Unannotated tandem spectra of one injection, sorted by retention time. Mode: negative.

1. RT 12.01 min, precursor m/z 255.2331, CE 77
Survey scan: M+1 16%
178.141 33
255.233 999

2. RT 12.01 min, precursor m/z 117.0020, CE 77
73.030 999
99.009 100

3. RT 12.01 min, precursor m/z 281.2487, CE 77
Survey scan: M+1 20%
53.480 46
281.249 999

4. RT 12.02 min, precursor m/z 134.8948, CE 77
44.069 9
99.926 113
134.895 999

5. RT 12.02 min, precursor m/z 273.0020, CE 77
73.030 312
99.926 310
116.929 999
117.020 768

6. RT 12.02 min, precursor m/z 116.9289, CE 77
73.030 999
99.009 96

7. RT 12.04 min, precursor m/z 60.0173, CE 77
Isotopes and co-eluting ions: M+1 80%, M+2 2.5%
59.014 6
60.017 999

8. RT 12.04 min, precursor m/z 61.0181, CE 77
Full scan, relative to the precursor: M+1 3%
61.018 999

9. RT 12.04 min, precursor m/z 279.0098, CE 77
66.576 196
78.469 220
82.754 227
102.239 206
117.019 999
156.995 168
205.373 220
206.605 217
277.313 253

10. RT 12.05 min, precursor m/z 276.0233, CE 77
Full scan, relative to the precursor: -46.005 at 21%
57.987 532
136.044 777
168.994 999
171.009 790
185.025 979

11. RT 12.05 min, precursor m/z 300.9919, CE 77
53.676 388
53.908 367
97.319 431
139.002 999
300.994 841

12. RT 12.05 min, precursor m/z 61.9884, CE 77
45.994 65
61.988 999

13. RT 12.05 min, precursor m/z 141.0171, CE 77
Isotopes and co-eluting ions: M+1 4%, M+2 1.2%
59.014 999

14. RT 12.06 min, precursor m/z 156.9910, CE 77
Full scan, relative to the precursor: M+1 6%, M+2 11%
44.827 67
57.285 72
59.014 999

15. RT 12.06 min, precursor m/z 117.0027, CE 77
73.030 999
99.009 100

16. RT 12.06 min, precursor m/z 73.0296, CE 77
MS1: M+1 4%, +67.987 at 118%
73.030 999

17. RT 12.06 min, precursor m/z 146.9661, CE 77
61.988 999

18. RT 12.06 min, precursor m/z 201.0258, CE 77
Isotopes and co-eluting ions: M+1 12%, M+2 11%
59.014 999
201.026 114

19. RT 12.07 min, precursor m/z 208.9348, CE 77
58.044 914
58.256 957
90.635 872
114.346 999

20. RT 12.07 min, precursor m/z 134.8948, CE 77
52.940 8
99.926 133
134.895 999

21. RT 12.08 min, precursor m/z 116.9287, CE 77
73.030 999
99.009 94
99.926 45
116.929 130

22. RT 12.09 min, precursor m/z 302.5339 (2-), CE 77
78.959 999
84.971 170
105.228 178
111.021 287
153.280 186
158.926 270
161.488 178
169.072 173
178.549 169
305.534 186

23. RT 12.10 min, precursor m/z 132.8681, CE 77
71.014 111
97.932 167
115.004 111
132.868 999

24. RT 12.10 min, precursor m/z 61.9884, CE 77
45.994 62
61.988 999

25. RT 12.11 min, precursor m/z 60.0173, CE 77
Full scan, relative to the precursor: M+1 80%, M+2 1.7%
60.017 999

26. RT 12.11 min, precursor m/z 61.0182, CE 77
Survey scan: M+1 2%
61.018 999

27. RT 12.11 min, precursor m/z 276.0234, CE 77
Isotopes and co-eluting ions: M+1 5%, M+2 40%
56.053 325
98.062 457
115.018 337
163.864 404
168.994 999
171.009 818
229.014 448
231.031 410

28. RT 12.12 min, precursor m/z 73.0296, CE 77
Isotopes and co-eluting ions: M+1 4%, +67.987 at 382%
66.054 23
73.030 999

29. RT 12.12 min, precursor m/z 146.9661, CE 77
45.994 42
61.988 999

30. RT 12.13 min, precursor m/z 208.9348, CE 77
47.582 935
55.755 938
78.308 968
86.215 918
87.695 999
138.512 959
173.960 939

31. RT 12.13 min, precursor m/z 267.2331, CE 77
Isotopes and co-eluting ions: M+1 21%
69.883 161
267.233 999

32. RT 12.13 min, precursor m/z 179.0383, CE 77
42.217 730
49.864 816
53.711 999
54.454 734
55.538 815
63.793 917
139.328 848
149.956 911

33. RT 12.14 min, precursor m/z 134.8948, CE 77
55.054 8
91.052 8
99.926 113
134.895 999

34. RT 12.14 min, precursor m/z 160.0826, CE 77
57.044 243
98.063 510
143.056 308
160.083 999

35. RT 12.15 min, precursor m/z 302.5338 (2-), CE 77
68.853 218
71.490 251
78.959 999
96.970 239
102.380 229
111.021 326
136.798 200
202.391 209
250.876 194
284.154 233
297.515 206

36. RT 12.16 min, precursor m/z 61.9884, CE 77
45.994 67
61.988 999

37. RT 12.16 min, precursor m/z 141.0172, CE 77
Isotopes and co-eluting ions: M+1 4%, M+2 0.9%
59.014 999

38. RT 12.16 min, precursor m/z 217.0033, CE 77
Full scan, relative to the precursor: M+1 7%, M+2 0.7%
59.014 999
174.993 247
217.003 60

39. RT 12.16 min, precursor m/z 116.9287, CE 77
73.030 999
99.009 90
99.926 181
116.929 523

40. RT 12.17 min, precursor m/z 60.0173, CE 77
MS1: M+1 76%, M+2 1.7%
60.017 999

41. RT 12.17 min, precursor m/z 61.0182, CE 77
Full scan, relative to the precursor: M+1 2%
46.903 6
61.018 999

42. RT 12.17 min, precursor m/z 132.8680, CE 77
71.014 92
115.005 87
132.868 999

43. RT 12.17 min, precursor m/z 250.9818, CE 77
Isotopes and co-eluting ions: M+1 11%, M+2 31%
53.872 845
56.599 843
80.589 787
100.197 965
144.525 832
191.791 832
214.934 925
248.315 999

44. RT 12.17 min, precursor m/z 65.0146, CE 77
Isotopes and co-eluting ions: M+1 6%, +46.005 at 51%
65.015 999

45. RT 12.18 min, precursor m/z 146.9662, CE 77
61.988 999

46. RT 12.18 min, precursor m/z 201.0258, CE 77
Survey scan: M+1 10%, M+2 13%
59.014 999
157.036 62
201.026 41

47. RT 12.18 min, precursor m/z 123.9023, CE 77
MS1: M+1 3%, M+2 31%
45.557 89
71.179 83
116.826 82
123.902 999

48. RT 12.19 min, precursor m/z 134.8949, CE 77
99.926 104
134.895 999

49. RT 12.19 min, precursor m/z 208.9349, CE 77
57.493 840
59.129 788
90.723 864
95.505 799
106.504 825
106.620 765
107.209 820
157.326 806
172.123 999

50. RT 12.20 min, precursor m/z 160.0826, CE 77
47.054 425
55.047 456
75.959 464
79.883 445
94.999 464
98.063 686
137.044 421
160.083 999

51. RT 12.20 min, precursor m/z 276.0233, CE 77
55.084 410
135.025 504
168.994 999
171.009 794
173.060 413

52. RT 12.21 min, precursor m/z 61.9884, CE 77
45.994 65
61.988 999

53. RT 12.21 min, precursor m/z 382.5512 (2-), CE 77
91.757 509
101.325 568
113.281 645
122.822 635
134.047 999
158.208 568
158.830 571
363.448 606
608.078 613

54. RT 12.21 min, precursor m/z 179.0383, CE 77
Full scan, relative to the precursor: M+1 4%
44.295 975
47.351 947
154.116 999

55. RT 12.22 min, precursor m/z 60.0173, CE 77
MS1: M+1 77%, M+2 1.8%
60.017 999

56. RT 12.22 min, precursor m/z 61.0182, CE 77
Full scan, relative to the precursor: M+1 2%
61.018 999

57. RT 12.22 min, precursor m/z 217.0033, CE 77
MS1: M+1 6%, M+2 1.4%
59.014 999
174.993 300
217.003 102

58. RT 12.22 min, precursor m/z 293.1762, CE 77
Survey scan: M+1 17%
53.892 80
81.922 116
192.115 112
220.146 480
221.154 999
236.106 532

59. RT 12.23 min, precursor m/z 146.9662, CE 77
61.989 999

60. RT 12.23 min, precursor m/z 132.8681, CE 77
59.996 85
71.014 106
115.004 115
132.868 999

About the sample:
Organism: Escherichia coli
Acquired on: Thermo Orbitrap Exploris 240
Preparation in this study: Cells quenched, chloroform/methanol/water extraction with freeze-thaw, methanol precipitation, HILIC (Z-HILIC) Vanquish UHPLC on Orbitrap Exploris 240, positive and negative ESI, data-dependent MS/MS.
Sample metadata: time: 0 h; dose: 4x MIC; strain: clinical isolate; material: bacterial cell pellet
Project: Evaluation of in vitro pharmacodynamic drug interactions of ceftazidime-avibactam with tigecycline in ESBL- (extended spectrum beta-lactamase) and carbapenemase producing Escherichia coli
